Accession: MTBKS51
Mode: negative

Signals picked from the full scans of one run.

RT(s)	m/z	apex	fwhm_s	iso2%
791	118.992	7.1e0	3	-
792	691.538	1.8e1	3	-
793	112.989	1.4e1	10	-
793	136.892	1.4e1	4	-
793	134.896	2.8e1	8	-
794	145.934	1.4e1	4	-
794	176.871	1.1e1	5	-
794	264.164	9.0e0	6	-
794	113.929	1.4e1	9	-
794	405.273	1.3e1	5	-
795	200.863	2.8e1	10	-
795	312.172	1.3e1	3	-
796	206.974	1.4e1	5	-
796	299.248	1.0e1	3	-
796	128.934	7.1e0	6	-
796	174.871	2.2e1	7	-
796	146.940	1.5e1	3	-
797	555.296	6.1e0	4	-
797	101.935	2.3e1	3	-
798	451.346	1.8e1	5	-
798	405.264	1.0e1	9	-
798	189.854	8.1e0	4	-
799	486.287	2.8e1	8	-
799	691.540	2.4e1	7	-
799	481.271	1.7e1	6	-
800	102.947	2.9e1	15	-
800	311.177	3.8e1	10	-
800	641.414	1.1e1	4	-
801	486.294	3.1e1	4	-
801	172.862	1.0e1	5	-
801	518.961	1.6e1	5	-
802	144.930	3.3e1	4	-
802	137.013	3.0e1	19	-
802	118.939	1.1e1	3	-
802	344.870	8.1e0	4	-
802	103.927	6.1e0	3	-
803	128.934	1.1e1	4	-
804	134.900	2.4e1	11	-
804	206.979	1.1e1	5	-
804	168.994	7.1e0	11	-
805	114.934	2.2e1	4	-
805	197.861	1.0e1	5	-
806	199.856	4.7e1	34	-
806	699.504	9.1e0	5	-
806	642.403	6.2e0	4	-
807	118.931	1.9e1	7	-
807	101.933	1.6e1	3	-
809	174.870	2.4e1	9	-
810	117.931	5.3e1	29	-
810	144.926	4.5e1	25	-
810	137.010	2.4e1	10	-
811	125.934	3.3e1	5	-
811	693.540	1.1e1	4	-
812	486.291	3.2e1	5	-
812	311.176	2.1e1	4	-
812	206.974	1.2e1	5	-
812	290.790	1.5e1	5	-
812	184.872	1.2e1	5	-
812	263.167	9.1e0	5	-
813	144.925	3.9e1	4	-
813	112.989	2.1e1	15	-
814	113.928	1.7e1	11	-
814	270.867	1.0e1	4	-
815	486.299	3.7e1	5	-
815	274.800	1.3e1	3	-
816	173.877	9.8e0	3	-
816	187.860	8.1e0	3	-
816	197.863	1.3e1	8	-
816	476.179	7.8e0	5	-
817	201.863	1.6e1	5	-
817	692.550	1.6e1	8	-
818	753.633	6.1e0	4	-
818	321.224	1.9e1	8	-
818	162.987	1.0e1	10	-
818	206.976	8.1e0	3	-
819	263.171	9.1e0	4	-
820	101.936	2.2e1	9	-
820	739.498	7.1e0	4	-
820	102.948	2.4e1	10	-
821	113.930	1.2e1	3	-
821	183.860	1.0e1	7	-
821	199.857	5.1e1	10	-
821	144.928	4.4e1	9	-
821	486.288	3.7e1	7	-
821	925.218	9.1e0	4	-
821	141.933	9.1e0	6	-
822	142.949	1.0e1	5	-
823	184.868	1.4e1	7	-
823	145.928	1.1e1	4	-
824	171.873	1.1e1	4	-
825	200.860	3.3e1	15	-
826	172.871	2.1e1	4	-
827	206.968	6.5e0	5	-
827	113.929	2.0e1	8	-
827	183.022	1.1e1	2	-
828	174.867	2.4e1	5	-
828	118.932	2.1e1	7	-
828	101.938	2.0e1	4	-
828	693.547	1.5e1	4	-
828	187.851	8.4e0	4	-
828	325.194	1.3e1	3	-
828	719.560	9.3e0	5	-
829	737.413	2.3e1	8	-
829	927.468	1.1e1	5	-
830	136.892	1.2e1	5	-
830	201.857	1.1e1	5	-
830	591.466	8.1e0	5	-
830	700.481	7.8e0	5	-
831	641.430	1.7e1	6	-
831	102.930	7.0e0	5	-
832	200.863	3.2e1	3	-
832	692.557	1.9e1	6	-
832	486.297	3.2e1	9	-
832	184.869	1.0e1	4	-
833	136.897	1.1e1	3	-
833	169.877	1.1e1	8	-
834	146.936	1.2e1	5	-
834	123.907	5.1e0	3	-
834	176.866	1.7e1	7	-
834	197.863	9.1e0	6	-
835	276.792	1.0e1	4	-
835	142.948	7.1e0	4	-
835	321.217	9.8e0	4	-
837	189.853	1.3e1	7	-
837	184.871	1.1e1	4	-
837	669.506	1.3e1	4	-
839	325.192	2.1e1	12	-
839	112.990	1.7e1	16	-
839	136.900	1.5e1	6	-
840	200.864	3.5e1	4	-
840	437.344	1.5e1	7	-
840	142.944	1.2e1	10	-
841	437.330	1.6e1	4	-
841	200.860	3.2e1	7	-
841	782.450	8.1e0	5	-
842	117.931	6.1e1	46	-
842	114.937	2.8e1	48	-
842	697.499	1.9e1	4	-
842	737.413	9.1e0	3	-
842	691.539	4.4e1	5	-
842	102.956	1.6e1	8	-
842	127.932	7.1e0	3	-
843	274.790	1.6e1	6	-
844	451.347	3.2e1	4	-
844	189.856	9.1e0	5	-
844	126.932	7.1e0	3	-
845	101.939	1.9e1	5	-
845	112.987	1.7e1	5	-
846	199.856	5.6e1	11	-
846	136.895	1.9e1	6	-
847	683.492	1.5e1	5	-
848	270.867	7.1e0	3	-
849	199.853	4.8e1	4	-
849	223.034	2.6e1	4	-
849	118.932	2.4e1	9	-
850	197.862	8.7e0	4	-
852	112.990	2.0e1	9	-
852	216.858	3.1e1	29	-
853	137.013	2.6e1	6	-
853	136.895	1.4e1	7	-
853	192.927	7.1e0	4	-
853	134.897	3.1e1	25	-
853	176.868	1.6e1	6	-
854	485.291	4.7e1	5	-
854	189.859	1.2e1	9	-
854	118.902	6.1e0	4	-
854	542.734	6.1e0	5	-
854	145.926	1.4e1	8	-
855	685.494	1.6e1	2	-
856	101.934	3.1e1	25	-
856	184.867	1.5e1	8	-
856	518.967	1.1e1	4	-
856	128.929	7.8e0	5	-
856	437.351	1.0e1	4	-
857	325.191	2.1e1	7	-
857	272.797	2.0e1	8	-
857	183.862	1.3e1	4	-
857	200.859	3.8e1	6	-
857	698.512	2.0e1	4	-
857	695.417	1.9e1	7	-
857	136.891	1.9e1	6	-
857	518.957	5.3e0	3	-
858	118.932	1.9e1	3	-
859	697.499	2.9e1	10	-
859	485.284	5.2e1	6	-
859	691.549	4.6e1	8	-
859	447.257	2.7e1	16	-
859	683.522	2.3e1	6	-
860	102.934	2.0e1	8	-
860	1133.847	8.1e0	4	-
860	448.238	8.1e0	4	-
861	290.790	9.9e0	4	-
861	171.876	7.7e0	5	-
862	101.937	2.3e1	8	-
862	142.940	1.2e1	5	-
862	216.854	1.9e1	4	-
863	447.250	2.8e1	6	-
863	696.428	1.8e1	2	-
863	452.340	1.2e1	4	-
863	683.507	2.5e1	3	-
